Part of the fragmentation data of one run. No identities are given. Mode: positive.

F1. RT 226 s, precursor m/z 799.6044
# Product m/z | Intensity %
175.0440 | 9
399.2925 | 11
423.2973 | 4
440.9775 | 16
441.3052 | 100
647.5228 | 7
665.5535 | 30
721.5812 | 5
739.5908 | 74
799.6085 | 50

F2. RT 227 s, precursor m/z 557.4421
# Product m/z | Intensity %
131.0021 | 3
223.0489 | 5
245.1586 | 9
323.2255 | 23
341.2333 | 3
341.3078 | 3
378.2884 | 100
397.2618 | 2
415.2711 | 10
557.4424 | 81

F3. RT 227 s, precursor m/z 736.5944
# Product m/z | Intensity %
341.3040 | 32
342.3079 | 43
343.3109 | 25
359.3146 | 43
360.3177 | 66
361.3209 | 41
377.3461 | 35
378.2893 | 100
378.3472 | 24
557.4420 | 92

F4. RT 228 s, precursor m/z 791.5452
# Product m/z | Intensity %
323.2256 | 19
341.2373 | 6
397.2601 | 11
415.2712 | 12
433.2406 | 9
433.2845 | 1
663.5189 | 15
681.5318 | 22
755.5714 | 28
791.5439 | 100

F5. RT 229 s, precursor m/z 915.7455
# Product m/z | Intensity %
323.2203 | 1
378.2896 | 46
378.7947 | 2
557.4427 | 100
557.9496 | 6
736.5961 | 25
737.0967 | 2
821.4775 | 2
855.5169 | 1
915.7559 | 2

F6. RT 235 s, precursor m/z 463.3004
# Product m/z | Intensity %
104.9931 | 7
195.0368 | 4
329.2379 | 8
341.0209 | 2
342.0172 | 3
381.2968 | 100
403.2789 | 22
430.0878 | 2
446.1160 | 5
463.2992 | 31

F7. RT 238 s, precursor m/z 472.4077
# Product m/z | Intensity %
59.0633 | 52
206.0009 | 4
338.2038 | 17
341.3017 | 8
391.4132 | 5
398.2094 | 2
409.4061 | 5
412.2452 | 7
413.2589 | 3
472.4096 | 100

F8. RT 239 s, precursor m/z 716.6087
# Product m/z | Intensity %
341.1002 | 3
356.8844 | 2
358.3062 | 100
381.2964 | 30
503.3003 | 3
643.1673 | 3
681.4885 | 3
699.2166 | 6
699.4826 | 3
716.5992 | 10

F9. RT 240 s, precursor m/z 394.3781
# Product m/z | Intensity %
59.0632 | 100
133.0887 | 2
148.8896 | 1
149.0234 | 2
195.1215 | 8
232.9806 | 8
250.9974 | 1
293.0026 | 7
377.3269 | 10
394.3784 | 46

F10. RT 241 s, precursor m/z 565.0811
# Product m/z | Intensity %
116.9686 | 3
195.0363 | 24
268.9500 | 3
295.0019 | 1
310.9955 | 4
329.0074 | 13
353.0443 | 3
371.0537 | 100
565.0769 | 10

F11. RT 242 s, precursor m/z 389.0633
# Product m/z | Intensity %
116.9683 | 27
134.9789 | 4
152.9891 | 2
195.0364 | 100
329.0063 | 2
371.0544 | 20
389.0650 | 6

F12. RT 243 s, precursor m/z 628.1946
# Product m/z | Intensity %
223.0645 | 25
266.9987 | 19
281.0506 | 21
341.0157 | 18
355.0684 | 92
371.1014 | 100
429.0850 | 13
445.1192 | 27
593.1596 | 9
628.1922 | 58

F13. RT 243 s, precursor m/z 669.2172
# Product m/z | Intensity %
59.0632 | 24
429.2073 | 3
441.9778 | 2
471.2744 | 3
475.3060 | 4
609.3055 | 2
618.0043 | 5
635.0079 | 2
651.2687 | 3
669.2195 | 100

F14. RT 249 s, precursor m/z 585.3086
# Product m/z | Intensity %
116.9676 | 11
134.9799 | 2
152.9898 | 2
195.0356 | 100
371.2283 | 1
423.3027 | 1
437.2654 | 1
585.3143 | 13

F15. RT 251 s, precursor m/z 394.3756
# Product m/z | Intensity %
59.0625 | 100
133.0870 | 41
149.0269 | 52
150.0241 | 29
151.0296 | 52
195.1219 | 54
232.9813 | 55
293.0031 | 71
377.2682 | 52
394.3777 | 52

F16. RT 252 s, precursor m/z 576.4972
# Product m/z | Intensity %
217.0176 | 4
261.2217 | 3
279.2324 | 55
319.2669 | 3
375.3222 | 4
447.3461 | 7
523.4617 | 3
541.4575 | 13
559.4685 | 100
576.4937 | 68

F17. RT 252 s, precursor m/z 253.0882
# Product m/z | Intensity %
59.0633 | 43
88.9380 | 3
114.9523 | 4
116.9683 | 73
134.9772 | 5
152.9882 | 2
195.0358 | 100
253.0891 | 11

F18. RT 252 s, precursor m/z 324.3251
# Product m/z | Intensity %
69.0736 | 3
113.0600 | 2
195.0423 | 2
237.0817 | 22
279.0959 | 6
289.2907 | 6
307.2008 | 2
307.2911 | 10
307.3084 | 4
324.3236 | 100

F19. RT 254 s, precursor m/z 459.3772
# Product m/z | Intensity %
59.0629 | 100
313.1826 | 9
371.1745 | 5
424.3483 | 3
424.3658 | 3
459.3756 | 57

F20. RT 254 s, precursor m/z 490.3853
# Product m/z | Intensity %
59.0627 | 4
83.0869 | 5
100.1142 | 71
133.0919 | 9
296.3243 | 19
391.2919 | 11
490.3849 | 100

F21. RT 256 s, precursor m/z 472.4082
# Product m/z | Intensity %
59.0632 | 50
100.1124 | 3
337.2371 | 3
338.1983 | 12
338.2482 | 14
341.3022 | 3
409.4003 | 2
413.2596 | 14
472.4076 | 100

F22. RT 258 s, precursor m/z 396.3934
# Product m/z | Intensity %
59.0632 | 87
71.0880 | 7
101.0609 | 9
113.1314 | 5
149.0237 | 100
249.0754 | 14
261.1497 | 11
379.2106 | 45
379.3012 | 11
396.3910 | 75

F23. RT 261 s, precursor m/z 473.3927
# Product m/z | Intensity %
59.0623 | 100
59.0755 | 14
116.9679 | 12
134.9766 | 8
195.0337 | 58
232.9820 | 5
237.0817 | 18
279.0910 | 41
353.2697 | 6
413.0251 | 6

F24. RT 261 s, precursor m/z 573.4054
# Product m/z | Intensity %
59.0627 | 13
161.1315 | 3
195.0422 | 6
411.0569 | 2
511.2615 | 2
513.1892 | 3
513.2283 | 2
513.3079 | 13
513.3308 | 3
573.4120 | 100

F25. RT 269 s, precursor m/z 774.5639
# Product m/z | Intensity %
184.0727 | 19
580.4471 | 1
633.5071 | 1
756.5504 | 26
772.0557 | 1
772.1439 | 1
774.5573 | 100

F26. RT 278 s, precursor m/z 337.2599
# Product m/z | Intensity %
59.0651 | 38
216.9566 | 14
277.0182 | 67
279.0932 | 100

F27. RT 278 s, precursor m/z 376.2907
# Product m/z | Intensity %
71.0868 | 4
256.9651 | 12
267.2665 | 26
267.2773 | 7
285.2769 | 7
341.3053 | 100
359.3151 | 48
372.2440 | 4
374.2823 | 5
376.2915 | 96

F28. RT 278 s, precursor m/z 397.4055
# Product m/z | Intensity %
59.0637 | 100
60.0661 | 12
97.1034 | 1
125.1016 | 1
149.1342 | 1
303.3044 | 2
321.3128 | 7
338.3412 | 48
380.2147 | 2
397.4000 | 38

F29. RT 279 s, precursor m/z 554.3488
# Product m/z | Intensity %
217.0188 | 100
223.0604 | 2
355.0691 | 1
360.3233 | 6
371.0953 | 1
371.1114 | 1
436.3048 | 2
554.3474 | 27

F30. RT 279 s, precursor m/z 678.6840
# Product m/z | Intensity %
305.3101 | 8
322.3149 | 12
323.3196 | 12
324.3298 | 5
338.3411 | 38
339.3458 | 100
340.3481 | 92
341.0971 | 21
341.3493 | 33
678.6824 | 80

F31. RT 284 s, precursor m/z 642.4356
# Product m/z | Intensity %
119.0861 | 23
195.0339 | 3
239.2380 | 6
357.2623 | 4
385.2919 | 20
487.3404 | 11
491.3344 | 3
505.3490 | 32
625.4064 | 100
642.4336 | 48

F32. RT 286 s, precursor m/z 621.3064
# Product m/z | Intensity %
223.0522 | 11
271.2051 | 7
279.1144 | 11
335.1765 | 11
397.0574 | 4
433.1516 | 4
453.1202 | 18
509.1823 | 53
565.2438 | 33
621.3048 | 100

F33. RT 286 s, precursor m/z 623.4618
# Product m/z | Intensity %
223.0509 | 14
279.1140 | 12
336.1792 | 14
454.1234 | 19
455.1240 | 20
509.1839 | 11
510.1867 | 43
511.1877 | 100
566.2463 | 17
567.2491 | 78

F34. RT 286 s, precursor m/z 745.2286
# Product m/z | Intensity %
223.0515 | 28
271.2025 | 23
279.1130 | 41
335.1739 | 24
397.0556 | 27
453.1174 | 87
509.1798 | 100
565.2402 | 40
621.3066 | 83
745.2357 | 27

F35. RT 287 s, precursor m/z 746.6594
# Product m/z | Intensity %
125.1071 | 10
125.1165 | 1
126.1090 | 10
184.0733 | 23
360.3221 | 46
409.3306 | 100
429.3706 | 2
686.3483 | 4
746.6703 | 8

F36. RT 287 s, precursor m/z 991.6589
# Product m/z | Intensity %
59.0660 | 1
621.2822 | 3
621.3005 | 15
638.3060 | 3
638.3348 | 12
643.2881 | 10
679.3558 | 6
970.9278 | 5
991.6562 | 100

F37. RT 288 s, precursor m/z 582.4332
# Product m/z | Intensity %
111.0450 | 3
129.0546 | 13
147.0650 | 7
267.2683 | 7
413.3241 | 94
431.3336 | 100
547.3932 | 5
565.2510 | 5
565.4049 | 75
582.4294 | 19

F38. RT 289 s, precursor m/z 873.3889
# Product m/z | Intensity %
59.0639 | 9
116.9669 | 2
195.0363 | 26
253.0887 | 96
643.2878 | 3
679.3588 | 100
815.3370 | 7
815.3645 | 1
873.3883 | 9

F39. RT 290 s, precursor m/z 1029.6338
# Product m/z | Intensity %
409.3283 | 2
621.3025 | 8
622.3074 | 11
638.3342 | 3
639.3372 | 3
643.2854 | 100
1029.6234 | 34

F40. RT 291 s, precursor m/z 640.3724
# Product m/z | Intensity %
336.1795 | 4
337.1814 | 3
454.1234 | 5
455.1273 | 5
510.1871 | 13
511.1894 | 24
566.2488 | 7
567.2516 | 23
622.3107 | 5
623.3121 | 100

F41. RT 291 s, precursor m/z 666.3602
# Product m/z | Intensity %
223.0567 | 2
279.1093 | 2
335.1711 | 2
433.1489 | 2
453.1262 | 3
509.1775 | 15
565.2426 | 5
565.2801 | 1
621.3044 | 79
666.3626 | 100

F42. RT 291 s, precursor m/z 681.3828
# Product m/z | Intensity %
59.0630 | 18
223.0489 | 3
271.2039 | 3
279.1124 | 4
335.1767 | 5
453.1197 | 8
509.1792 | 29
565.2463 | 20
621.3062 | 100
622.3049 | 8

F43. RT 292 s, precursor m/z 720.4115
# Product m/z | Intensity %
100.1129 | 10
184.0729 | 7
185.0749 | 1
509.1796 | 1
565.2388 | 1
621.3065 | 6
660.2511 | 1
702.5570 | 1
718.0939 | 1
720.4093 | 100

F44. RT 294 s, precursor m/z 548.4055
# Product m/z | Intensity %
227.1990 | 1
376.3925 | 21
394.4017 | 14
471.2142 | 1
474.3681 | 3
505.3641 | 1
530.3909 | 7
531.3011 | 1
546.6613 | 1
548.4048 | 100

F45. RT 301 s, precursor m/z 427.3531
# Product m/z | Intensity %
137.0961 | 11
149.0947 | 9
163.1145 | 10
165.0919 | 86
187.1109 | 7
205.1191 | 17
247.0704 | 7
409.3360 | 7
410.3369 | 55
427.3527 | 100

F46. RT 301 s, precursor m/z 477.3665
# Product m/z | Intensity %
59.0631 | 70
59.0729 | 11
314.9822 | 2
417.1579 | 12
477.3661 | 100

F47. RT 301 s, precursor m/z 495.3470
# Product m/z | Intensity %
59.0657 | 1
125.0603 | 4
153.0549 | 11
169.0436 | 2
193.1245 | 1
363.3255 | 2
374.9279 | 1
419.3498 | 51
495.3515 | 100

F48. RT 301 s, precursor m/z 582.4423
# Product m/z | Intensity %
119.0899 | 5
129.0547 | 15
147.0648 | 11
267.2639 | 5
285.2648 | 4
413.3238 | 97
431.3337 | 78
547.3978 | 11
565.4054 | 100
582.4463 | 48

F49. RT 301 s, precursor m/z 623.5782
# Product m/z | Intensity %
59.0656 | 15
280.1164 | 14
509.1874 | 8
510.1774 | 24
510.2022 | 12
511.1890 | 36
547.5205 | 35
566.2507 | 15
567.2505 | 44
623.5831 | 100

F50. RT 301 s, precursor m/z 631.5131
# Product m/z | Intensity %
59.0631 | 6
195.0327 | 6
208.0424 | 34
472.3164 | 17
472.3246 | 35
500.3008 | 9
500.3113 | 49
500.3367 | 36
631.5168 | 100

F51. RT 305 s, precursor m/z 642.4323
# Product m/z | Intensity %
105.0715 | 12
129.0552 | 2
195.0353 | 1
239.2325 | 2
385.2946 | 7
505.3480 | 7
519.3239 | 3
625.3201 | 5
625.4056 | 100
642.4310 | 47

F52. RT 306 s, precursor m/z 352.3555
# Product m/z | Intensity %
69.0714 | 7
146.8755 | 16
148.8894 | 17
232.9822 | 65
293.0031 | 54
294.0049 | 7
317.3150 | 11
335.2869 | 12
335.3336 | 21
352.3560 | 100

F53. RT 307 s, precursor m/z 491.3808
# Product m/z | Intensity %
59.0636 | 65
117.0338 | 2
117.0415 | 2
118.0358 | 1
149.0914 | 1
195.0355 | 3
430.9818 | 3
456.3528 | 47
491.3829 | 100

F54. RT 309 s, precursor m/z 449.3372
# Product m/z | Intensity %
59.0639 | 93
196.0444 | 2
449.3318 | 100

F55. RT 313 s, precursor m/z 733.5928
# Product m/z | Intensity %
184.0735 | 30
675.5400 | 100
733.5901 | 14

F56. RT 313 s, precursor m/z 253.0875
# Product m/z | Intensity %
59.0643 | 42
88.9384 | 3
114.9531 | 3
116.9695 | 70
134.9794 | 6
152.9897 | 2
195.0379 | 100

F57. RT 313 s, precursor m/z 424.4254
# Product m/z | Intensity %
59.0636 | 85
89.0599 | 2
133.0939 | 5
230.2518 | 6
239.1505 | 18
407.2293 | 7
407.3290 | 21
407.3483 | 6
424.4219 | 100

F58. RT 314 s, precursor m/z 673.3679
# Product m/z | Intensity %
59.0642 | 28
125.0015 | 8
184.0701 | 100
184.0804 | 73
656.4387 | 57
656.4586 | 19

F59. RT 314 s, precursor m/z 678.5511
# Product m/z | Intensity %
125.0002 | 1
184.0735 | 22
185.0769 | 13
186.0783 | 10
187.0808 | 2
660.5260 | 1
660.5525 | 1
675.5321 | 2
676.3612 | 1
678.5486 | 100

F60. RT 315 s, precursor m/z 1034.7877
# Product m/z | Intensity %
514.4528 | 8
638.4326 | 6
638.4605 | 18
697.5265 | 100
698.4351 | 2
698.5209 | 2
882.5941 | 3
974.4525 | 2
1034.7878 | 49

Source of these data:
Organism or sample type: Homo sapiens
Clinical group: healthy control
Method: positive mode QTOF
Material: fasted plasma
Data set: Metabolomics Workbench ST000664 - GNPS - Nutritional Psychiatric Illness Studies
